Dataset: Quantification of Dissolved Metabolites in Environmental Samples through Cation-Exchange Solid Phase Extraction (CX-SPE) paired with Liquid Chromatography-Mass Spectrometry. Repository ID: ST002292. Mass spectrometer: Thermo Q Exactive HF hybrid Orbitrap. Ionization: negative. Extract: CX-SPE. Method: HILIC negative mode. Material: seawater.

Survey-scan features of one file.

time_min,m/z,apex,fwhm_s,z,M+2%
1.62,172.062,2.6e5,11,-,-
1.62,134.071,2.6e5,9,-,-
1.62,175.062,2.6e5,5,-,-
1.62,189.078,2.5e5,5,-,-
1.62,97.040,2.5e5,12,-,-
1.62,189.092,2.4e5,13,-,-
1.62,231.103,2.3e5,16,-,-
1.62,229.087,2.3e5,10,-,-
1.62,211.276,2.2e5,8,-,-
1.62,135.067,2.2e5,14,-,-
1.62,116.024,2.2e5,9,-,-
1.62,160.051,2.2e5,7,-,-
1.62,123.067,2.1e5,7,-,-
1.62,200.094,2.1e5,12,-,-
1.62,121.040,2.0e5,22,-,-
1.62,92.049,2.0e5,18,-,-
1.62,149.046,2.0e5,23,-,-
1.62,133.984,1.9e5,7,-,-
1.62,67.029,1.9e5,23,-,-
1.62,223.076,1.9e5,10,-,-
1.62,202.073,1.9e5,19,-,-
1.62,135.056,1.8e5,12,-,-
1.62,133.040,1.8e5,21,-,-
1.62,160.062,1.7e5,12,-,-
1.62,190.073,1.7e5,22,-,-
1.62,249.114,1.7e5,10,-,-
1.62,162.078,1.7e5,12,-,-
1.62,275.129,1.5e5,8,-,-
1.62,161.046,1.5e5,23,-,-
1.62,231.066,1.4e5,6,-,-
1.62,263.093,1.3e5,13,-,-
1.62,191.094,1.3e5,19,-,-
1.62,95.060,1.3e5,10,-,-
1.62,207.103,1.3e5,21,-,-
1.62,339.201,1.2e5,10,-,-
1.62,289.145,1.2e5,17,-,-
1.62,242.013,1.2e5,6,-,-
1.62,211.097,1.1e5,15,-,-
1.62,269.119,1.1e5,13,-,-
1.62,197.118,1.1e5,20,-,-
1.62,98.035,1.1e5,11,-,-
1.62,196.064,1.1e5,10,-,-
1.62,282.098,1.0e5,8,-,-
1.62,337.331,1.0e5,17,-,-
1.62,148.062,1.0e5,24,-,-
1.62,208.098,9.5e4,17,-,-
1.62,94.040,9.2e4,10,-,-
1.62,152.046,9.1e4,28,-,-
1.62,117.019,8.7e4,18,-,-
1.62,115.039,8.2e4,50,-,-
1.62,135.030,8.1e4,10,-,-
1.63,173.035,2.8e5,9,-,-
1.63,283.639,2.6e5,13,-,-
1.63,148.113,2.6e5,9,-,-
1.63,207.139,2.5e5,9,-,-
1.63,116.934,2.4e5,124,-,-
1.63,273.114,2.4e5,15,-,-
1.63,212.878,2.2e5,7,-,-
1.63,121.065,2.1e5,6,-,-
1.63,129.989,2.1e5,9,-,-
1.63,203.071,2.0e5,11,-,-
1.63,168.058,1.9e5,18,-,-
1.63,233.082,1.9e5,18,-,-
1.63,84.008,1.4e5,39,-,-
1.63,241.145,1.3e5,10,-,-
1.63,277.108,1.3e5,17,-,-
1.63,61.027,1.2e5,29,-,-
1.63,303.124,1.2e5,18,-,-
1.63,223.112,9.1e4,7,-,-
1.63,91.980,8.1e4,9,-,-
1.65,61.002,2.8e5,8,-,-
1.65,167.053,2.3e5,34,-,-
1.65,224.002,2.0e5,6,-,-
1.65,169.123,2.0e5,11,-,-
1.65,283.629,1.8e5,14,-,-
1.65,243.070,1.7e5,5,-,-
1.65,227.108,1.6e5,9,-,-
1.65,189.113,1.4e5,9,-,-
1.65,206.163,1.2e5,26,-,-
1.65,202.050,1.1e5,10,-,-
1.65,63.961,1.0e5,9,-,-
1.65,248.055,9.4e4,20,-,-
1.65,241.087,9.4e4,14,-,-
1.65,239.038,7.9e4,8,-,-
1.65,184.109,7.6e4,25,-,-
1.66,69.008,1.6e5,18,-,-
1.66,198.019,1.4e5,6,-,-
1.66,109.016,1.1e5,4,-,-
1.66,72.992,9.7e4,18,-,-
1.66,237.113,8.9e4,11,-,-
1.66,146.097,8.6e4,13,-,-
1.66,221.154,7.5e4,18,-,-
1.68,137.011,2.1e5,6,-,-
1.68,169.086,1.9e5,9,-,-
1.68,61.036,1.3e5,21,-,-
1.68,187.076,9.0e4,11,-,-
1.68,181.123,8.2e4,12,-,-
1.68,211.786,7.6e4,9,-,-
1.69,89.013,3.1e5,7,-,-
1.69,108.021,1.8e5,8,-,-
